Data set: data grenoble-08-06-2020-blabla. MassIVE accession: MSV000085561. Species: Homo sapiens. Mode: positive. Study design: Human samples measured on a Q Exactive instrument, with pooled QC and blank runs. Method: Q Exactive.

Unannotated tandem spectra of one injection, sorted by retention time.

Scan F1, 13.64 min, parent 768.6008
55.0559:2 57.0716:4 60.0825:9 67.0560:3 69.0716:1 71.0748:4 71.0873:3 79.0561:2 81.0716:3 85.1031:1 86.0983:38 91.0561:3 93.0719:1 95.0873:3 98.9860:3 104.1090:3 105.0718:1 119.0871:1 125.0018:23 184.0761:100 627.5425:8 768.5972:65

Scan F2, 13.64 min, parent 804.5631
55.0559:2 56.0511:2 57.0715:4 60.0824:4 67.0560:3 69.0716:2 71.0748:6 71.0874:2 79.0561:2 81.0718:3 86.0983:34 91.0560:4 93.0719:2 95.0875:4 105.0716:2 119.0875:2 125.0019:11 146.9839:21 184.0760:33 313.2774:2 621.4952:2 804.5621:100

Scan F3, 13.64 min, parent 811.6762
56.0511:1 60.0825:9 71.0747:4 86.0983:40 87.1016:4 98.9860:4 104.1090:3 125.0018:25 184.0761:100 185.0797:10

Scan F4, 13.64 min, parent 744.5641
55.0559:1 56.0512:1 57.0715:3 60.0825:8 67.0560:3 69.0715:1 71.0747:4 71.0873:1 81.0717:4 83.0875:1 85.1032:1 86.0983:39 95.0874:3 98.9862:3 104.1088:3 109.1033:2 125.0018:24 184.0761:100 185.0793:2 603.5419:6 744.5651:59

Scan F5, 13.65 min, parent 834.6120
56.0511:1 60.0825:8 71.0747:4 86.0983:37 98.9860:3 104.1089:3 125.0018:24 184.0760:100 185.0794:2 236.2404:2 264.2724:2 834.6094:57

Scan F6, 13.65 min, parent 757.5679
56.0511:1 60.0825:9 71.0747:5 86.0983:41 87.1015:3 98.9861:3 104.1090:3 125.0018:27 126.0053:1 184.0760:100 185.0797:9 757.5576:52

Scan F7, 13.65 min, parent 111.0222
87.0060:28 88.0061:100 97.0115:61 99.0151:12 100.0133:6 106.0167:7 111.0219:10

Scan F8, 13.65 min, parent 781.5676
56.0511:1 60.0825:9 67.0559:2 71.0747:5 81.0717:1 86.0983:42 87.1015:5 98.9861:4 104.1089:4 125.0018:26 126.0052:1 146.9837:5 184.0761:100 185.0797:11 781.5650:71

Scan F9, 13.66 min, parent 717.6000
60.0825:8 71.0748:3 86.0983:37 98.9860:3 104.1089:3 125.0019:23 184.0761:100 576.5145:3 717.6028:53

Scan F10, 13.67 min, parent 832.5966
56.0511:1 60.0825:8 71.0747:6 86.0983:47 98.9862:4 104.1089:3 125.0018:27 146.9839:3 184.0761:100 832.5948:67

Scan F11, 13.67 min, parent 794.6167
60.0825:9 71.0748:4 86.0983:37 98.9860:3 104.1090:3 125.0019:22 184.0761:100 185.0792:1 794.6143:58

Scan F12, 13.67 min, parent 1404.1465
56.0511:2 60.0825:9 71.0747:6 86.0983:42 87.1016:1 98.9861:5 104.1090:3 125.0019:28 184.0761:100 185.0796:2 1404.1560:22

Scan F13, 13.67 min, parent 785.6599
56.0511:1 60.0825:10 71.0748:4 86.0983:44 87.1015:5 98.9861:4 104.1090:3 125.0019:29 126.0053:2 127.0057:1 184.0761:100 185.0796:14 186.0803:3

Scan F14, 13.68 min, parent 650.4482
60.0825:8 71.0747:4 86.0983:37 98.9861:2 104.1089:2 125.0019:21 184.0761:100 650.4482:66

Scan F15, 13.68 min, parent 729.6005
60.0825:9 71.0747:3 86.0983:38 98.9860:3 104.1089:4 125.0019:26 184.0762:100 729.6023:54

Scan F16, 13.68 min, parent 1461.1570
56.0512:2 60.0825:9 71.0747:6 86.0983:42 87.1016:2 98.9861:6 104.1090:4 125.0019:27 184.0761:100 185.0797:4 1461.1547:20

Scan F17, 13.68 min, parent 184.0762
60.0825:12 71.0746:4 72.9389:2 86.0983:55 98.9861:5 104.1088:2 113.9657:2 114.9582:4 114.9668:1 115.9660:3 116.9739:7 117.9815:2 118.9696:2 125.0018:40 131.9762:1 132.9687:4 133.9769:1 139.9899:2 141.9852:3 142.9939:1 161.9720:2 184.0761:100

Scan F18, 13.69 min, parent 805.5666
57.0716:4 60.0825:5 67.0560:4 71.0748:6 71.0873:3 79.0558:2 81.0718:4 85.1028:2 86.0983:40 87.1016:4 91.0562:4 93.0717:2 95.0875:4 98.9860:2 104.1088:2 105.0714:2 125.0019:14 146.9839:24 184.0761:54 185.0795:4 622.4969:3 805.5630:100

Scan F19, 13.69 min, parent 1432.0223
56.0512:2 60.0825:8 71.0747:6 86.0983:39 98.9861:4 104.1090:3 125.0019:25 184.0761:100 1432.0076:16

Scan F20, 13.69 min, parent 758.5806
60.0825:8 71.0748:4 86.0983:40 98.9862:3 104.1089:2 125.0019:26 184.0761:100 758.5798:71

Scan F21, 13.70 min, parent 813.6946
56.0512:1 60.0825:9 71.0747:4 86.0983:40 87.1016:2 98.9862:3 104.1089:4 125.0019:25 184.0761:100 185.0796:6 186.0807:3 813.7063:40

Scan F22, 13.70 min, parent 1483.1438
56.0511:2 60.0825:9 71.0747:7 86.0983:42 98.9861:6 104.1090:3 125.0019:28 184.0761:100 1483.1436:21

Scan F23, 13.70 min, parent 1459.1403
56.0511:2 60.0825:8 71.0747:6 86.0983:41 98.9861:6 104.1089:4 125.0019:27 184.0761:100 185.0797:2 1459.1410:22

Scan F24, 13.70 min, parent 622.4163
60.0825:8 71.0747:4 86.0983:37 98.9860:3 104.1089:3 125.0019:23 184.0761:100 622.4163:71

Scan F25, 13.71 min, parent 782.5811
60.0825:9 71.0747:5 86.0983:41 98.9862:4 104.1089:3 125.0019:27 184.0761:100 782.5798:80

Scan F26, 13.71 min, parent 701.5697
60.0825:8 71.0747:3 86.0983:36 98.9861:3 104.1090:3 125.0019:24 184.0762:100 701.5689:64

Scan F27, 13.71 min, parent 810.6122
56.0511:1 60.0825:10 71.0747:5 86.0983:43 98.9861:3 104.1089:3 125.0019:28 184.0761:100 185.0798:2 810.6109:67

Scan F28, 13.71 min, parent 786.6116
60.0825:8 71.0747:4 86.0983:39 87.1015:1 98.9861:3 104.1088:3 125.0018:24 184.0761:100 185.0795:3 186.0805:1 786.6089:62

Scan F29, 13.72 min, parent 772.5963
56.0511:1 60.0825:8 71.0747:4 86.0983:37 98.9861:3 104.1089:3 125.0019:22 184.0761:100 185.0792:1 772.5956:53

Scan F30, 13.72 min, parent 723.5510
55.0559:2 56.0511:1 67.0560:2 69.0716:1 71.0748:4 79.0559:1 81.0719:2 86.0983:20 95.0873:1 104.1087:1 109.1030:1 125.0015:1 146.9839:14 184.0760:4 185.0796:1 188.0112:1 262.2561:1 280.2677:1 500.4891:2 540.4827:16 664.4771:1 723.5507:100

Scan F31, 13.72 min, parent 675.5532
60.0825:9 71.0748:3 86.0983:36 98.9861:2 104.1089:2 125.0019:23 184.0761:100 675.5529:51

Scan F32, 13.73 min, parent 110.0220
72.9388:2 78.0006:9 87.0059:100 90.9496:2 96.0112:13 96.9559:2 97.0118:2 99.0154:2 110.0219:5

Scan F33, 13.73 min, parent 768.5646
55.0559:1 57.0715:5 60.0824:8 67.0559:3 69.0716:2 71.0747:4 71.0873:3 79.0560:2 81.0717:3 85.1029:2 86.0983:41 91.0561:4 93.0718:2 95.0874:3 98.9860:3 104.1090:4 105.0718:2 109.1032:1 119.0876:2 125.0018:24 184.0760:100 627.5428:10

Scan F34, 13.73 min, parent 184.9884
57.9365:6 58.9443:10 74.9393:12 75.9472:4 87.1016:10 92.9501:6 98.9632:10 114.9582:62 115.9660:48 116.9739:100 117.9818:34 120.9669:7 132.9689:58 133.9766:19 139.9899:29 140.9979:11 148.9641:8 150.9798:4 155.9850:13 156.9934:9 161.9718:31 184.9883:10

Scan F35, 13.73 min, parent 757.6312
56.0511:1 60.0825:9 71.0747:4 86.0983:39 87.1016:3 98.9861:3 104.1089:3 125.0019:26 184.0761:100 185.0797:10

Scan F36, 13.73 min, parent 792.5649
55.0559:1 56.0512:1 57.0715:3 60.0825:9 67.0560:3 69.0717:1 71.0747:4 71.0873:2 79.0560:2 81.0717:2 86.0983:41 91.0561:3 93.0718:2 95.0877:2 98.9860:3 104.1089:3 105.0718:1 119.0875:1 125.0019:26 131.0872:2 184.0761:100 651.5439:7

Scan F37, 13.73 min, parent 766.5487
55.0559:7 57.0715:9 60.0825:8 67.0560:11 69.0716:7 71.0747:4 71.0873:6 79.0561:7 81.0717:10 83.0873:6 85.1031:4 86.0983:41 91.0561:13 93.0717:7 95.0874:12 98.9858:4 105.0718:7 109.1031:5 119.0875:4 125.0018:24 184.0760:100 625.5269:29

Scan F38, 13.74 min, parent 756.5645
60.0825:8 71.0747:4 86.0983:39 98.9860:3 104.1089:3 125.0018:24 184.0761:100 756.5637:63

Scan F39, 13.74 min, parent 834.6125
56.0510:1 60.0825:9 71.0747:4 86.0983:40 98.9861:3 104.1089:2 125.0018:24 184.0760:100 185.0797:2 834.6097:56

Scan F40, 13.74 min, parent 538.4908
55.0559:2 57.0352:3 57.0715:2 60.0825:11 67.0560:1 69.0717:2 71.0873:2 81.0719:1 83.0874:2 85.0303:100 85.1031:1 95.0878:2 97.1032:1 144.1040:3 264.2718:2 520.5147:1 538.4906:92

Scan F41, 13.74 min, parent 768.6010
55.0559:1 57.0715:4 60.0825:9 67.0560:3 69.0717:1 71.0747:5 71.0872:2 79.0561:2 81.0717:3 85.1029:1 86.0983:40 91.0560:3 95.0874:3 98.9860:3 104.1089:3 105.0720:2 119.0875:2 125.0018:25 184.0760:100 341.3105:2 627.5424:8 768.5951:61

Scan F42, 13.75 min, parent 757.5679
56.0511:1 60.0825:9 71.0747:4 86.0983:40 87.1015:3 98.9860:3 104.1090:3 125.0018:28 184.0761:100 185.0796:10

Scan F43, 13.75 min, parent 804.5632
55.0558:2 57.0716:5 60.0825:3 67.0559:3 71.0747:5 71.0873:3 79.0561:3 81.0716:4 85.1030:2 86.0983:31 91.0561:4 93.0717:2 95.0874:4 105.0718:2 109.1030:2 119.0876:2 125.0018:8 146.9839:23 184.0760:32 313.2787:2 621.4941:3 804.5622:100

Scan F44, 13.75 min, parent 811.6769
56.0512:1 60.0825:9 71.0747:5 86.0983:41 87.1015:4 98.9861:4 104.1089:3 125.0018:26 126.0054:1 184.0761:100 185.0797:11

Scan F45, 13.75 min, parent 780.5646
56.0511:1 57.0715:1 60.0825:8 67.0559:1 71.0747:5 81.0716:1 86.0983:40 95.0873:1 98.9861:4 104.1090:2 125.0018:23 146.9838:5 184.0760:100 780.5640:80

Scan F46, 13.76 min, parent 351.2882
55.0559:5 57.0716:5 60.0825:6 67.0559:3 69.0716:4 71.0746:2 71.0872:4 81.0716:3 82.0669:9 83.0872:4 86.0983:24 95.0873:3 98.9862:2 125.0019:15 184.0761:100 185.0796:4 256.2670:4 262.2566:45 263.2600:7 264.2722:3 342.2833:12 342.7849:4

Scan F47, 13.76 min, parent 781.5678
56.0511:1 60.0825:9 67.0560:1 71.0747:5 81.0718:1 86.0983:43 87.1015:4 95.0873:1 98.9860:3 104.1089:3 125.0018:25 126.0052:1 146.9842:4 184.0761:100 185.0795:11 781.5657:75

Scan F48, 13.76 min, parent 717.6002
60.0825:8 71.0747:3 86.0983:35 98.9862:2 104.1088:3 125.0019:20 184.0761:100 576.5139:3 717.6026:51

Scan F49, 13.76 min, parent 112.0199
59.9315:4 88.0061:11 89.0038:100 97.0114:10 98.0092:83 100.0131:15 107.0143:5 112.0195:9

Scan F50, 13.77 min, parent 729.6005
60.0825:8 71.0747:3 86.0983:39 98.9860:3 104.1089:4 125.0018:25 184.0761:100 729.6021:59

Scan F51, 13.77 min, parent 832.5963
56.0511:1 60.0825:9 71.0747:5 86.0983:42 98.9861:3 104.1090:2 125.0018:24 146.9837:3 184.0760:100 832.5947:66

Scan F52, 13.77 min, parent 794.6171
60.0825:9 71.0747:4 86.0983:43 98.9861:3 104.1090:3 125.0018:28 184.0761:100 185.0795:1 794.6138:49

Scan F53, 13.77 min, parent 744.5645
55.0559:1 57.0715:3 60.0825:7 67.0561:3 69.0716:2 71.0747:4 81.0717:4 83.0873:1 86.0983:38 95.0875:3 98.9860:3 104.1090:3 109.1032:1 125.0018:25 184.0760:100 185.0794:2 603.5412:6 744.5636:63

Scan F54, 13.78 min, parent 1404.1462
56.0511:2 60.0825:9 71.0747:6 86.0983:40 98.9861:5 104.1090:3 125.0019:28 184.0761:100 185.0799:1 1404.1487:25

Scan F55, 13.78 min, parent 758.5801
60.0825:8 71.0747:5 86.0983:38 98.9860:3 104.1091:3 125.0018:25 184.0761:100 758.5794:65

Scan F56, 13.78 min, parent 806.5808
56.0511:1 60.0825:9 71.0747:4 86.0983:41 98.9861:4 104.1088:3 125.0018:25 184.0761:100 806.5800:53

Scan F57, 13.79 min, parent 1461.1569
56.0511:2 60.0825:9 71.0747:6 86.0983:41 87.1016:1 98.9861:6 104.1090:4 125.0019:28 184.0761:100 185.0796:3 1461.1556:20

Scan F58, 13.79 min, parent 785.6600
56.0512:1 60.0825:10 71.0747:5 86.0983:42 87.1015:6 98.9861:4 104.1089:3 125.0018:27 126.0051:2 127.0064:1 184.0760:100 185.0796:15 186.0804:4

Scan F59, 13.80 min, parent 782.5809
60.0825:8 71.0748:4 86.0983:36 98.9860:3 104.1089:3 125.0019:23 184.0761:100 782.5799:48

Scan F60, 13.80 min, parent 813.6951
56.0509:1 60.0825:9 71.0747:4 86.0983:40 87.1016:3 98.9861:4 104.1090:3 125.0019:27 184.0761:100 185.0798:7 186.0803:3

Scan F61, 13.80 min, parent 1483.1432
56.0511:2 60.0825:9 71.0747:7 86.0983:43 98.9861:6 104.1089:4 125.0018:29 184.0761:100 1483.1428:23

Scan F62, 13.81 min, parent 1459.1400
56.0511:2 60.0825:9 71.0747:7 86.0983:41 98.9861:6 104.1089:3 125.0019:28 184.0761:100 185.0796:1 1459.1417:23

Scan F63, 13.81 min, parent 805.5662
56.0510:2 57.0715:5 60.0825:4 67.0560:4 69.0715:2 71.0747:6 71.0871:3 79.0558:2 81.0717:3 86.0983:40 87.1016:4 91.0561:4 93.0716:2 95.0875:4 104.1087:2 105.0717:2 125.0018:13 146.9839:25 184.0760:46 185.0797:3 622.4992:3 805.5637:100
